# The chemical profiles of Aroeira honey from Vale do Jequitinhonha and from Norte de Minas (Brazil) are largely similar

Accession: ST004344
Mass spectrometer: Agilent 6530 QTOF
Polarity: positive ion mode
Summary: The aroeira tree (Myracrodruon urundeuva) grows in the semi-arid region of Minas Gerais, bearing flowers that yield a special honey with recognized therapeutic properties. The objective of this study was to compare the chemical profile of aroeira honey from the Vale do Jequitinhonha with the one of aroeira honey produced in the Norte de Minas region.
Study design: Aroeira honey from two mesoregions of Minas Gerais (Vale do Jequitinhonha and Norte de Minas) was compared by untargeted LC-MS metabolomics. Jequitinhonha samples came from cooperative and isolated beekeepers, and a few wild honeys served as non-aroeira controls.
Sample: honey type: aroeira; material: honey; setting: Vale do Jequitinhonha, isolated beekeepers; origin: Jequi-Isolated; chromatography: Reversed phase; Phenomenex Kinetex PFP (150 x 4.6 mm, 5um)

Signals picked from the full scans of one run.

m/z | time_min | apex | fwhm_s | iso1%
238.142 | 12.01 | 1.2e3 | 4 | -
153.134 | 12.01 | 1.2e3 | 7 | -
155.040 | 12.01 | 1.1e3 | 5 | -
263.124 | 12.01 | 1.1e3 | 5 | -
377.165 | 12.01 | 1.0e3 | 4 | -
167.035 | 12.01 | 1.0e3 | 3 | -
132.102 | 12.01 | 9.8e2 | 64 | -
383.163 | 12.01 | 9.3e2 | 3 | -
162.113 | 12.01 | 9.1e2 | 5 | -
194.860 | 12.01 | 8.9e2 | 2 | -
431.193 | 12.01 | 8.3e2 | 5 | -
355.130 | 12.02 | 3.0e3 | 7 | 25
223.132 | 12.02 | 2.1e3 | 5 | -
319.116 | 12.02 | 1.2e3 | 8 | -
336.108 | 12.02 | 1.1e3 | 5 | -
128.144 | 12.02 | 1.1e3 | 37 | -
118.066 | 12.02 | 1.0e3 | 10 | -
195.137 | 12.02 | 9.6e2 | 4 | -
325.162 | 12.02 | 9.0e2 | 5 | -
353.095 | 12.02 | 8.4e2 | 5 | -
159.083 | 12.03 | 1.9e3 | 15 | -
625.302 | 12.03 | 1.6e3 | 3 | -
242.149 | 12.03 | 9.6e2 | 4 | -
122.054 | 12.03 | 8.7e2 | 4 | -
160.076 | 12.05 | 1.6e3 | 6 | -
109.029 | 12.05 | 9.2e2 | 3 | -
255.267 | 12.06 | 8.3e2 | 7 | -
103.076 | 12.06 | 1.2e3 | 6 | -
325.106 | 12.08 | 1.5e3 | 4 | -
195.098 | 12.10 | 1.9e3 | 4 | -
138.089 | 12.10 | 1.7e3 | 4 | -
137.132 | 12.10 | 1.2e3 | 5 | -
113.060 | 12.10 | 1.1e3 | 4 | -
155.107 | 12.10 | 1.0e3 | 5 | -
158.003 | 12.10 | 9.7e2 | 5 | -
183.077 | 12.10 | 9.0e2 | 4 | -
112.955 | 12.11 | 2.8e3 | 4 | -
137.963 | 12.11 | 2.1e3 | 3 | -
101.964 | 12.11 | 2.0e3 | 3 | -
115.958 | 12.11 | 2.0e3 | 6 | -
165.900 | 12.11 | 1.7e3 | 4 | -
133.929 | 12.11 | 1.7e3 | 6 | -
243.088 | 12.11 | 1.4e3 | 8 | -
244.939 | 12.11 | 1.3e3 | 4 | -
102.951 | 12.11 | 9.6e2 | 3 | -
240.115 | 12.11 | 9.5e2 | 3 | -
127.954 | 12.11 | 9.3e2 | 3 | -
291.123 | 12.11 | 9.0e2 | 4 | -
128.986 | 12.12 | 3.0e3 | 6 | -
171.101 | 12.12 | 2.5e3 | 7 | -
139.963 | 12.12 | 2.3e3 | 5 | -
205.085 | 12.12 | 2.3e3 | 6 | -
145.954 | 12.12 | 2.2e3 | 6 | -
182.962 | 12.12 | 2.2e3 | 6 | -
158.998 | 12.12 | 2.1e3 | 5 | -
112.007 | 12.12 | 2.0e3 | 6 | -
143.000 | 12.12 | 1.7e3 | 6 | -
310.087 | 12.12 | 1.5e3 | 4 | -
285.113 | 12.12 | 1.5e3 | 3 | -
174.954 | 12.12 | 1.5e3 | 3 | -
222.959 | 12.12 | 9.1e2 | 4 | -
216.980 | 12.12 | 8.4e2 | 3 | -
